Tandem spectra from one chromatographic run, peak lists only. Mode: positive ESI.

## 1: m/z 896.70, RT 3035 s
strong (>30%): 255.2317
medium (5-30%): 227.2005 256.2347 283.2629
weak (<5%): 228.2039 284.2662

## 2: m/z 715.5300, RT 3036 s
strong (>30%): 149.0234 157.1225 175.1330 184.0734 227.2004 233.1746
medium (5-30%): 159.1381 173.1178 176.1363 177.0549 228.2039 234.1773 251.1855 262.2524 263.2560 291.2161 307.2626 309.2265 367.2694 447.2921 505.3325 563.3781 621.4187 679.4597
weak (<5%): 150.0268 167.0345 173.1311 231.1597 283.2629 349.2580 389.2511 425.3098 464.2996 520.3004 524.4719 572.4001

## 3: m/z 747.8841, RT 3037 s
strong (>30%): 157.1224 175.1330 184.0734 233.1747
medium (5-30%): 159.1380 167.0339 176.1364 185.0784 195.0030 195.0843 225.0427 227.2005 234.1781 251.1857 285.0091 286.0086 287.0068 291.2152 299.0614 300.0635 301.0596 301.1232 307.2625 313.2744 331.0822 340.3569 355.0691 356.0699 357.0673 359.0281 360.0286 361.0270 413.2667 520.3018 550.2562 561.4869

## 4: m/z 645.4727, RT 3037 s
strong (>30%): 175.1329 278.2839
medium (5-30%): 149.0231 157.1222 227.1999 233.1744 264.2684 279.2878 290.2837 291.2878 376.2512
weak (<5%): 159.1376 176.1362 184.0732 264.0655 265.2717 292.2974 296.2939

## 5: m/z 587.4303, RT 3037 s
strong (>30%): 157.1223 175.1330 227.2003 233.1747
medium (5-30%): 133.0859 149.0233 159.1378 173.0720 173.1170 174.0722 176.1360 228.2042 234.1783 264.0652 291.2159 304.0964 313.2726 362.1415 363.1427 367.1360 389.2526 413.2659 418.2485 447.2913 474.3126 475.3142 505.3332 513.3482 533.1448 563.3753 587.4373
weak (<5%): 158.1256 235.0786 301.1411 421.1863 457.2858

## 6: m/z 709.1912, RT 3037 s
strong (>30%): 175.1329 184.0733
medium (5-30%): 149.0234 157.1221 185.0768 227.2005 233.1744 340.3574 413.2653 537.4874 538.4906
weak (<5%): 159.1379 162.1126 173.1175 176.1360 186.0775 228.2036 234.1783 251.1856 278.2835 291.2160 299.2557 301.1404 307.2624 313.2733 539.4957 693.6154

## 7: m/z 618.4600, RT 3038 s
strong (>30%): 157.1222 175.1329 233.1744
medium (5-30%): 133.0860 149.0233 159.1378 173.1172 176.1360 227.2009 234.1792 251.1850 291.2149 309.2268 362.1398 367.2683 389.2483 447.2928 505.3339 563.3773
weak (<5%): 158.1257 174.0723 199.1691 203.0915 215.1645 233.1962 264.0644 264.2679 304.0985 340.3563 349.2590 425.3088 522.5219 564.3802 572.5431 574.5521

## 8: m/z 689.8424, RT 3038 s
strong (>30%): 175.1329 184.0733 227.2004 255.2316
medium (5-30%): 149.0233 157.1223 199.1693 233.1747 278.2839 283.2628 290.2839 291.2156
weak (<5%): 150.0263 158.1260 159.1379 167.0338 173.1175 176.1361 234.1784 251.1852 279.2879 282.2785 291.2870 292.2988 301.1405 307.2641 309.2274 393.2978 400.1178 413.2648 447.2919 563.3754 621.4163 679.4615

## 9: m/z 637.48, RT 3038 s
strong (>30%): 149.0234 157.1222 175.1328 233.1745
medium (5-30%): 133.0860 159.1378 167.0340 171.1013 171.1380 173.1180 173.1319 176.1362 199.1693 223.0632 225.0423 227.2004 231.1592 234.1779 238.2525 251.1846 264.2675 270.2789 282.2788 284.2947 291.2160 340.3572 349.2578 355.0714 447.2911 563.3745 619.5771 621.4162
weak (<5%): 137.1067 226.2524 309.2273 505.3333

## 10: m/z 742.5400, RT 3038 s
strong (>30%): 157.1224 175.1330 184.0734 233.1747 285.0094 299.0615 355.0696 359.0282 413.2661 551.5029
medium (5-30%): 159.1383 167.0555 176.1363 195.0030 223.0629 225.0429 227.2004 239.0948 268.9778 281.0508 283.0289 286.0095 291.2164 300.0624 301.0584 301.1402 307.2626 313.2734 342.9961 344.9754 345.9752 356.0702 360.0285 361.0257 414.2690 552.5067

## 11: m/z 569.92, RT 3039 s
strong (>30%): 149.0234 157.1223 175.1329 227.2005 233.1743
medium (5-30%): 118.0948 133.0859 159.1379 163.1331 167.0341 176.1367 228.2044 234.1778 278.2844 283.2625 413.2641 422.8024
weak (<5%): 121.1016 135.1167 173.1178 174.0718 182.1903 232.1127 251.1844 255.2318 264.0646 264.2675 291.2158 309.2255 362.1381 367.2679 427.8281 457.2874 483.8174 505.3297 513.3482

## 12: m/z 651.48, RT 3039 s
strong (>30%): 175.1330 227.2005 228.2039 255.2318 256.2351 264.2683 278.2842
medium (5-30%): 135.0808 149.0235 157.1224 176.1363 229.2060 233.1746 257.2381 265.2718 266.2824 279.2874 282.2784 291.2161 509.4569
weak (<5%): 140.0011 158.1259 159.1382 171.1377 252.2677 280.2921 284.2936 298.3102 309.2258 340.3583 364.2512 367.2710 378.2679 552.5360

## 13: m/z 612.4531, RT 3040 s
strong (>30%): 157.1223 175.1329 227.2005 233.1747 285.0096 355.0700 443.1767 499.2395 500.2425
medium (5-30%): 133.0859 149.0235 159.1382 167.0556 176.1366 228.2036 234.1777 239.0947 240.0959 251.1853 264.2684 286.0096 287.0071 291.2162 299.0617 300.0615 301.0602 309.2264 344.9786 356.0707 357.0682 367.2683 387.1140 418.9939 444.1804 501.2463
weak (<5%): 149.0449

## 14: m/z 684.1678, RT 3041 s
strong (>30%): 149.0234 157.1224 175.1329 233.1746 278.2841 279.2876 355.0695 359.0277 457.2641 602.5124 604.5268 605.5305
medium (5-30%): 159.1376 162.1127 167.0342 167.0555 176.1362 225.0428 227.2000 239.0939 264.2686 270.2794 285.0092 299.0612 357.1882 360.0291 361.0252 367.2665 416.1474 458.2684 488.3288 577.5451 588.4960 603.5163 664.6042 682.4059

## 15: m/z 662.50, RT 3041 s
strong (>30%): 278.2840 290.2840
medium (5-30%): 175.1329 264.2684 279.2874 291.2874 292.2989 495.2665
weak (<5%): 157.1222 227.2005 233.1747 265.2718 266.2841 296.2943 376.2510 439.2018 523.4714

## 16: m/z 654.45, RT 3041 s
strong (>30%): 149.0232 157.1224 175.1329 227.2003 233.1742
medium (5-30%): 159.1382 171.1380 223.0634 225.0423 228.2031 278.2851 285.0099 290.2843 291.2159 299.0612 355.0691 618.4690
weak (<5%): 167.0555 176.1361 184.0731 224.0628 227.1794 234.1781 264.2694 265.2714 283.2624 307.2642 309.2244 309.2781 311.2934 354.3749 356.0728 367.2708 383.8861 574.4919 576.5002

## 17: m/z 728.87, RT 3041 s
strong (>30%): 184.0733
medium (5-30%): 175.1329 233.1746 340.3571 537.4878 538.4909
weak (<5%): 157.1224 539.4949

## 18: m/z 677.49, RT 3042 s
strong (>30%): 278.2840 290.2840
medium (5-30%): 157.1224 173.1322 175.1328 227.2005 233.1744 255.2321 264.2684 279.2880 291.2873 292.2996 675.4225
weak (<5%): 149.0233 174.1360 199.1692 276.2681 283.2639 376.2509 388.2516 486.4156 544.5106 546.5259

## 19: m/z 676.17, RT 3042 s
strong (>30%): 173.1325 278.2840 290.2840
medium (5-30%): 149.0231 157.1224 174.1359 175.1328 199.1693 227.2003 233.1747 255.2317 264.2687 279.2873 283.2628 291.2872 357.2421 486.4164 544.5095
weak (<5%): 176.1361 185.1323 228.2032 255.2093 256.2345 276.2682 284.2647 291.2153 292.2980 358.2451 388.2511 546.5259 560.4495

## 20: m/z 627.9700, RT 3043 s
strong (>30%): 175.1331 227.2005 278.2840 499.2397
medium (5-30%): 223.0630 228.2033 233.1747 264.2683 279.2863 285.0093 291.2155 299.0611 307.2633 355.0698 356.0693 359.0285 376.2510 431.2564 461.3052 500.2440 555.3014 571.3774
weak (<5%): 176.1360 225.0423 251.1855 357.0681 367.2678 400.1154 413.2646 430.2170 443.1777 447.2948 462.3086 487.3183 505.3373 556.3038

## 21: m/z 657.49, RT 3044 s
strong (>30%): 173.1325 175.1329
medium (5-30%): 149.0233 157.1224 159.1379 174.1358 185.1324 227.2005 228.2037 233.1747 255.2107 278.2840 290.2836 291.2178 357.2420 358.2451 655.4995
weak (<5%): 158.1255 159.1167 176.1359 215.1638 234.1769 265.1944 307.2627 309.2267 367.2683 447.2936 505.3337 563.3757 621.4164 639.4402

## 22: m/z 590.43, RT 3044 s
strong (>30%): 175.1330 250.2528 573.5367
medium (5-30%): 176.1360 227.2002 233.1744 238.2528 251.2564 264.2693 265.1791 321.1687 362.1386 413.2650 479.2700 516.5146 517.5175 544.5090 545.5143 572.5403 574.5407
weak (<5%): 173.1172 174.0717 234.1777 247.2055 251.0466 251.1858 252.2674 264.0659 296.2937 299.0601 309.2262 310.3092 367.1366 367.2675 414.2690 554.5280

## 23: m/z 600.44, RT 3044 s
strong (>30%): 149.0233 157.1223 175.1329 233.1744
medium (5-30%): 133.0860 159.1378 167.0340 173.1172 176.1359 227.2000 234.1780 251.1849 255.2321 264.0652 291.2163 309.2268 367.2682 389.2507 413.2669 447.2930 471.3006 472.3047 505.3372 527.3646 528.3683 563.3752
weak (<5%): 150.0268 158.1258 191.1428 193.1431 299.0613 307.2623 349.2581 362.1387 415.2387 425.3107

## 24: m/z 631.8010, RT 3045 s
strong (>30%): 175.1329 227.2004 255.2317
medium (5-30%): 149.0233 157.1223 228.2039 233.1747 256.2350 264.2684 278.2838 279.2867 413.2664
weak (<5%): 133.0860 150.0268 159.1382 167.0339 176.1362 229.2062 234.1783 264.0650 265.2719 291.2127 309.2274 362.1407 367.2672 447.2942 500.2439 505.3342 536.5389 563.3779

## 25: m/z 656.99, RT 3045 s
strong (>30%): 157.1223 173.1324 175.1329 227.2005 233.1747
medium (5-30%): 149.0234 159.1380 174.1358 176.1363 185.1326 234.1773 251.1847 255.2099 278.2836 291.2166 307.2634 309.2281 357.2424 358.2453 367.2682 389.2506 447.2935 505.3363 563.3757 621.4171 654.4988
weak (<5%): 158.1257 159.1171 228.2039 264.0650 290.2837 349.2585 362.1383 413.2650 425.3110 639.4431

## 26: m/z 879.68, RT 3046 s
strong (>30%): 227.2004 255.2316 283.2628
medium (5-30%): 228.2037 256.2350 284.2661

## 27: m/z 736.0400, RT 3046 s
strong (>30%): 157.1223 167.0339 171.1379 174.9922 175.1329 184.0734 227.2005 233.1746 255.2316 311.2939 549.4875
medium (5-30%): 159.1379 173.1326 176.1364 176.9891 185.0769 199.1693 228.2041 234.1781 250.9998 252.9967 256.2351 278.2833 283.2630 291.2167 297.2573 301.1404 307.2636 312.2981 313.2740 327.2894 413.2663 551.5038 563.5025 621.4165 679.4583

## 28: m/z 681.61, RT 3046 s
strong (>30%): 278.2838
medium (5-30%): 162.1123 175.1328 264.2682 279.2871 292.2990 336.3254 576.5344 602.5113 663.6033 664.6057
weak (<5%): 144.1018 157.1220 233.1745 266.2833 280.2907 352.3203 359.0284 376.2500 380.3149 422.3626 457.2639 495.2655 502.4974 560.5375 577.5366 603.5149 619.6130 620.6179 681.6130

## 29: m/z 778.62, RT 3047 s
strong (>30%): 167.0339 175.1329 184.0733 227.2003 255.2313
medium (5-30%): 168.0371 223.0631 225.0420 233.1740 241.1798 252.2681 259.1899 269.2466 270.2783 278.2836 283.2628 285.0091 286.0090 287.0074 299.0608 300.0612 301.0590 307.2632 309.2795 342.2988 355.0692 356.0701 357.0667 359.0275 360.0279 361.0266 365.2112 366.2097 413.2643
weak (<5%): 167.0554 605.5584

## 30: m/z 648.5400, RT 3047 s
strong (>30%): 227.2004 255.2316 278.2839
medium (5-30%): 175.1329 228.2038 256.2352 264.2683 265.2714 279.2875
weak (<5%): 149.0236 157.1223 233.1745 283.2609

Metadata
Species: Theonella swinhoei
Mass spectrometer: Q Exactive
Study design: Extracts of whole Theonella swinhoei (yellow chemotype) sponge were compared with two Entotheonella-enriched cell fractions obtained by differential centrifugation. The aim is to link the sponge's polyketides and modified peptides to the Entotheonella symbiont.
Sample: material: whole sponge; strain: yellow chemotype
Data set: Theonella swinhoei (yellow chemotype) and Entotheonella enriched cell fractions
